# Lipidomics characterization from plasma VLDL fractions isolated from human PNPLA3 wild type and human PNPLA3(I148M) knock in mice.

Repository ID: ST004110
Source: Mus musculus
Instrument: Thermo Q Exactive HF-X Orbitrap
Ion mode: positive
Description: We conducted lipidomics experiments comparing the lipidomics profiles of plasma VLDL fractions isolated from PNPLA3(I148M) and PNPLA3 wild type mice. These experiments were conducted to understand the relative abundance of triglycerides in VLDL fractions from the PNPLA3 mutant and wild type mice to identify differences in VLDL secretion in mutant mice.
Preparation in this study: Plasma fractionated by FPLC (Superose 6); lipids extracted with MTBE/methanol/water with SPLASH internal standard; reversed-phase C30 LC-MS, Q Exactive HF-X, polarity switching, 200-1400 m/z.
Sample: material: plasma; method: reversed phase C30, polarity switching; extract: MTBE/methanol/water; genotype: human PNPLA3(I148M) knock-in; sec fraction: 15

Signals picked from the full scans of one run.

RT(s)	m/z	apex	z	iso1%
3	201.0082	2.7e5	-	-
3	256.0866	2.4e5	-	-
25	223.9883	2.1e5	-	-
25	243.0193	1.5e5	-	-
25	280.0965	1.1e5	-	-
25	286.0243	1.1e5	-	-
25	200.9958	9.8e4	-	-
46	201.0082	3.2e5	-	-
46	256.0866	2.9e5	-	-
49	355.9340	3.5e5	-	-
59	311.0450	1.3e5	-	-
59	372.7378	1.1e5	-	-
60	305.1568	4.3e5	-	-
60	208.1543	4.1e5	-	-
60	313.9960	4.0e5	-	-
60	399.3080	3.4e5	1	24
60	443.3342	3.2e5	1	25
60	341.2660	2.4e5	-	-
60	272.9695	2.3e5	-	-
60	487.3605	2.2e5	1	33
60	429.3184	2.1e5	-	-
60	415.3029	2.0e5	-	-
60	206.8939	1.7e5	-	-
60	256.8204	1.7e5	-	-
60	385.2923	1.7e5	-	-
60	457.3498	1.6e5	-	-
60	241.0833	1.5e5	-	-
60	314.7790	1.3e5	-	-
60	374.7348	1.3e5	-	-
60	275.1099	1.2e5	-	-
60	430.6965	1.2e5	-	-
60	432.6935	1.2e5	-	-
60	501.3766	1.2e5	-	-
60	575.4131	1.2e5	-	-
60	531.3870	1.2e5	-	-
60	316.7762	1.1e5	-	-
60	254.8235	1.0e5	-	-
60	490.6524	1.0e5	-	-
60	488.6555	9.8e4	-	-
60	312.7819	9.4e4	-	-
61	355.2815	4.3e5	1	16
61	371.2766	3.8e5	1	18
61	245.0995	3.7e5	-	-
61	218.9196	1.5e5	-	-
61	369.2974	1.4e5	-	-
61	413.3233	1.1e5	-	-
61	240.1523	1.1e5	-	-
61	208.8910	1.0e5	-	-
61	244.0344	1.0e5	-	-
62	201.0733	3.7e5	-	-
63	457.2770	1.9e5	-	-
64	201.1097	4.1e5	-	-
64	275.1462	3.2e5	-	-
64	215.0890	2.9e5	-	-
64	240.1804	2.6e5	-	-
64	209.1008	2.5e5	-	-
64	259.1151	2.4e5	-	-
64	296.1704	2.1e5	-	-
64	240.1444	1.7e5	-	-
64	254.1601	1.3e5	-	-
64	226.1649	1.0e5	-	-
64	210.1337	1.0e5	-	-
64	420.8847	9.4e4	-	-
65	227.1753	2.7e5	-	-
65	257.0995	2.6e5	-	-
65	229.1046	2.5e5	-	-
65	245.1354	2.0e5	-	-
65	253.1045	9.8e4	-	-
65	264.1444	9.5e4	-	-
66	255.1063	4.1e5	-	-
66	210.1699	2.1e5	-	-
66	241.1045	1.8e5	-	-
66	284.1489	1.6e5	-	-
66	238.1649	1.3e5	-	-
67	251.1253	2.2e5	-	-
67	271.1151	1.9e5	-	-
67	307.1515	1.5e5	-	-
67	251.1114	1.1e5	-	-
67	325.1619	2.3e5	-	-
67	255.1200	2.3e5	-	-
67	259.1514	2.0e5	-	-
67	222.1468	1.9e5	-	-
67	253.1410	1.5e5	-	-
67	323.1462	1.5e5	-	-
67	239.0890	1.1e5	-	-
67	290.2113	1.0e5	-	-
68	265.1409	2.6e5	1	28
68	331.2082	2.1e5	-	-
68	267.1197	1.6e5	-	-
68	234.1852	1.6e5	-	-
68	252.1885	1.5e5	-	-
68	224.1494	1.5e5	-	-
68	244.1542	1.4e5	-	-
68	327.1779	1.2e5	-	-
68	231.0842	1.1e5	-	-
68	227.1270	9.8e4	-	-
68	225.1097	9.7e4	-	-
69	259.0940	2.9e5	-	-
69	283.1517	2.1e5	-	-
69	258.1698	1.9e5	-	-
69	250.1653	1.7e5	-	-
69	216.1593	1.6e5	-	-
69	263.1252	1.6e5	-	-
69	235.1302	1.6e5	-	-
69	329.1568	1.5e5	-	-
69	208.1332	1.4e5	-	-
69	299.0901	1.4e5	-	-
69	237.1341	1.2e5	-	-
69	293.1361	1.2e5	-	-
69	327.1412	1.2e5	-	-
69	297.1308	1.1e5	-	-
69	296.2068	1.0e5	-	-
69	351.1775	9.6e4	-	-
70	340.1362	3.3e5	-	-
70	301.1620	2.1e5	-	-
70	212.1644	1.5e5	-	-
70	287.1465	1.3e5	-	-
70	297.1674	1.3e5	-	-
70	246.1699	1.2e5	-	-
70	353.1933	1.1e5	-	-
70	241.1426	1.1e5	-	-
70	385.1830	1.1e5	-	-
70	246.1851	1.1e5	-	-
70	288.1801	1.0e5	-	-
71	230.1750	3.7e5	-	-
71	266.1727	3.0e5	-	-
71	267.1569	3.0e5	-	-
71	266.1961	2.3e5	-	-
71	313.1617	2.2e5	-	-
71	256.1541	2.1e5	-	-
71	346.2519	2.1e5	-	-
71	466.1757	2.0e5	-	-
71	287.1826	2.0e5	-	-
71	311.1462	2.0e5	-	-
71	265.2011	1.9e5	-	-
71	329.1933	1.8e5	-	-
71	304.1753	1.8e5	-	-
71	575.2307	1.8e5	-	-
71	260.2009	1.7e5	-	-
71	302.1959	1.6e5	-	-
71	268.2117	1.5e5	-	-
71	308.2065	1.5e5	-	-
71	206.1539	1.5e5	-	-
71	309.2270	1.4e5	-	-
71	292.1753	1.3e5	-	-
71	206.1176	1.3e5	-	-
71	228.1594	1.2e5	-	-
71	384.2952	1.1e5	-	-
71	300.1804	1.0e5	-	-
72	310.2222	4.1e5	-	-
72	293.1956	4.0e5	-	-
72	236.1624	3.5e5	-	-
72	280.2118	3.2e5	-	-
72	309.1669	2.9e5	-	-
72	225.1487	2.4e5	-	-
72	269.1723	2.3e5	-	-
72	251.1640	2.0e5	-	-
72	309.1307	1.9e5	-	-
72	258.2064	1.9e5	-	-
72	254.1369	1.7e5	-	-
72	260.1856	1.6e5	-	-
72	238.2012	1.6e5	-	-
72	296.2431	1.6e5	-	-
72	232.1543	1.6e5	-	-
72	279.1571	1.5e5	-	-
72	311.1832	1.5e5	-	-
72	213.1482	1.4e5	-	-
72	260.1491	1.3e5	-	-
72	288.2169	1.3e5	-	-
72	204.1746	1.3e5	-	-
72	208.1693	1.3e5	-	-
72	242.1749	1.2e5	-	-
72	283.1886	1.2e5	-	-
72	282.2274	1.2e5	-	-
72	272.1548	1.1e5	-	-
72	249.1466	1.1e5	-	-
72	369.1883	1.0e5	-	-
72	415.1686	1.0e5	-	-
72	224.9744	9.4e4	-	-
73	252.2168	3.7e5	-	-
73	243.1565	3.0e5	-	-
73	318.1909	2.6e5	-	-
73	279.2171	2.5e5	-	-
73	280.1755	2.4e5	-	-
73	257.1720	2.3e5	-	-
73	321.1660	2.1e5	-	-
73	350.1809	2.0e5	-	-
73	221.1749	2.0e5	-	-
73	336.2015	1.9e5	-	-
73	281.1728	1.8e5	-	-
73	223.1692	1.8e5	-	-
73	293.1723	1.7e5	-	-
73	306.2902	1.6e5	-	-
73	272.1853	1.5e5	-	-
73	227.1642	1.5e5	-	-
73	220.1696	1.2e5	-	-
73	238.1780	1.2e5	-	-
73	324.2378	1.2e5	-	-
73	263.1621	1.1e5	-	-
73	308.1703	1.1e5	-	-
73	330.2272	1.0e5	-	-
73	237.1480	1.0e5	-	-
73	320.2066	9.6e4	-	-
73	263.1489	9.4e4	-	-
74	285.1669	2.5e5	-	-
74	293.1086	2.2e5	-	-
74	237.1848	2.0e5	-	-
74	286.2374	1.5e5	-	-
74	292.2117	1.4e5	-	-
74	239.1639	1.4e5	-	-
74	337.1972	1.4e5	-	-
74	301.1983	1.3e5	-	-
74	290.1962	1.3e5	-	-
74	249.1697	1.2e5	-	-
74	286.2011	1.2e5	-	-
74	307.1882	1.1e5	-	-
74	362.2171	1.1e5	-	-
74	221.1492	1.0e5	-	-
74	288.1956	9.6e4	-	-
75	235.1904	1.8e5	-	-
75	284.1854	1.8e5	-	-
75	310.2351	1.7e5	-	-
75	272.2219	1.4e5	-	-
75	271.2265	1.3e5	-	-
75	277.1777	1.1e5	-	-
75	253.1789	1.6e5	-	-
75	244.2268	1.4e5	-	-
75	304.2116	1.3e5	-	-
75	235.1696	1.1e5	-	-
75	378.2121	1.1e5	-	-
75	318.2274	1.0e5	-	-
76	306.1909	1.3e5	-	-
76	211.1690	1.3e5	-	-
76	241.1795	1.1e5	-	-
77	211.1096	1.3e5	-	-
77	326.1957	9.7e4	-	-
78	255.1951	1.1e5	-	-
79	393.2858	4.3e5	1	20
79	295.1522	2.0e5	-	-
79	421.3173	1.1e5	-	-
80	376.2590	3.0e5	1	26
80	277.1425	2.4e5	-	-
80	436.3167	1.4e5	-	-
80	340.2112	1.1e5	-	-
81	338.2534	3.0e5	-	-
81	343.2090	1.6e5	-	-
81	322.2589	9.9e4	-	-
82	294.2274	3.8e5	-	-
82	277.2009	1.6e5	-	-
82	321.2271	1.3e5	-	-
82	242.2114	1.0e5	-	-
82	264.2168	9.9e4	-	-
83	225.1959	2.2e5	-	-
83	294.2636	1.3e5	-	-
84	327.0078	1.1e5	-	-
85	403.1862	1.8e5	-	-
85	375.3578	1.0e5	-	-
86	209.1536	2.7e5	-	-
86	353.0782	3.2e5	1	19
86	261.0657	2.5e5	-	-
86	201.0083	1.5e5	-	-
86	227.2005	1.1e5	-	-
88	263.2005	1.8e5	-	-
89	298.2375	1.7e5	-	-
89	307.2479	1.5e5	-	-
89	387.1928	1.0e5	-	-
89	303.1936	9.7e4	-	-
90	242.2841	3.2e5	-	-
91	324.2744	1.2e5	-	-
92	214.2529	1.2e5	-	-
92	298.2740	1.2e5	-	-
92	316.2845	1.1e5	-	-
95	271.1691	2.7e5	1	25
95	209.1900	1.7e5	-	-
95	250.2165	1.3e5	-	-
95	328.1512	9.4e4	-	-
95	337.2346	1.3e5	-	-
96	270.2426	1.2e5	-	-
97	258.2216	2.4e5	-	-
98	289.2371	3.1e5	-	-
98	268.1906	2.2e5	-	-
98	304.2997	1.1e5	-	-
99	307.2263	1.4e5	-	-
99	329.2084	1.4e5	-	-
100	289.2160	1.4e5	-	-
101	324.2530	1.1e5	-	-
102	287.2003	1.1e5	-	-
104	290.0745	1.3e5	-	-
106	359.3629	1.2e5	-	-
106	321.2410	9.6e4	-	-
107	416.2058	2.0e5	-	-
107	707.2832	1.8e5	1	40
108	387.1911	2.4e5	1	24
108	417.4050	2.3e5	1	26
108	402.2273	1.6e5	-	-
108	273.2211	1.5e5	-	-
111	232.1121	3.4e5	1	22
111	313.1432	1.6e5	-	-
112	211.1097	3.1e5	-	-
112	309.2421	2.9e5	1	22
112	326.2687	2.2e5	-	-
112	289.1537	1.6e5	-	-
112	385.3786	1.1e5	-	-
112	265.2160	9.9e4	-	-
112	355.2352	3.5e5	1	19
112	311.2091	2.9e5	-	-
112	354.3000	1.9e5	-	-
112	330.1799	1.7e5	-	-
112	331.2248	1.2e5	-	-
117	269.2473	1.1e5	-	-
118	378.3209	3.8e5	1	25
118	421.2324	2.9e5	1	23
118	316.3208	1.6e5	-	-
118	444.3084	9.7e4	-	-
119	302.3052	2.4e5	1	21
119	443.4206	1.6e5	-	-
119	383.2039	1.2e5	-	-
120	342.1675	1.6e5	-	-
120	209.0809	1.4e5	-	-
120	265.1432	1.4e5	-	-
120	620.4374	1.2e5	-	-
121	324.2166	3.6e5	1	23
121	205.0861	1.7e5	-	-
124	576.4112	1.6e5	1	32
125	532.3847	1.7e5	-	-
125	273.1846	9.7e4	-	-
125	228.2686	9.6e4	-	-
126	308.2793	1.3e5	-	-
126	457.4178	1.1e5	-	-
127	488.3583	1.9e5	1	23
128	528.4108	1.4e5	-	-
129	258.2790	1.3e5	-	-
129	444.3319	1.2e5	-	-
129	398.9941	1.2e5	-	-
129	441.9998	1.2e5	-	-
130	484.3844	2.2e5	1	33
132	440.3583	2.1e5	-	-
133	501.4626	4.1e5	1	31
133	396.3321	2.0e5	-	-
134	269.2087	1.9e5	-	-
135	577.3845	1.9e5	-	-
135	332.3309	1.5e5	-	-
138	247.2267	1.3e5	-	-
138	343.3681	1.3e5	-	-
138	483.4329	1.1e5	-	-
139	403.2327	4.0e5	1	22
140	425.2144	4.2e5	1	28
140	456.8845	1.0e5	-	-
146	215.2199	1.3e5	-	-
148	369.3838	1.5e5	1	35
149	329.2105	1.6e5	-	-
149	445.4364	3.6e5	1	31
150	243.0302	9.5e4	-	-
152	429.4051	1.3e5	1	41
152	634.4531	1.0e5	-	-
153	311.2190	1.8e5	-	-
153	482.3245	1.3e5	-	-
153	590.4268	1.1e5	-	-
154	306.2636	2.0e5	-	-
154	289.2372	1.9e5	-	-
156	546.4004	1.4e5	-	-
157	458.3476	1.7e5	1	23
157	502.3740	1.6e5	1	32
162	315.2294	3.6e5	1	18
162	316.2635	9.8e4	-	-
163	275.2369	2.1e5	1	24
163	266.2841	1.8e5	-	-
163	310.2739	1.4e5	-	-
165	338.3052	1.1e5	-	-
167	228.2322	3.7e5	1	15
168	256.0868	1.9e5	-	-
168	201.0084	1.8e5	-	-
169	284.3310	2.5e5	1	20
177	503.4783	2.8e5	1	30
177	286.3102	3.7e5	1	19
179	380.9469	1.3e5	-	-
180	619.4444	2.8e5	1	40
184	306.3000	1.1e5	-	-
187	311.2555	1.7e5	-	-
189	242.2842	2.1e5	-	-
191	312.3259	3.2e5	1	22
191	485.4679	1.3e5	1	28
191	496.3401	1.1e5	-	-
200	720.5261	1.2e5	-	-
201	469.3136	3.7e5	1	22
201	652.4185	2.4e5	1	31
202	551.3813	3.1e5	1	41
202	242.2477	1.2e5	-	-
202	676.4998	2.5e5	1	36
207	297.2398	2.3e5	-	-
208	292.2844	1.2e5	-	-
209	275.2580	9.9e4	-	-
210	486.3457	1.1e5	-	-
212	270.2789	1.4e5	-	-
214	420.3320	2.1e5	-	-
214	425.2872	2.0e5	-	-
215	684.4449	3.5e5	1	36
215	483.3678	1.2e5	-	-
218	439.3415	3.5e5	1	37
220	637.3054	3.0e5	1	34
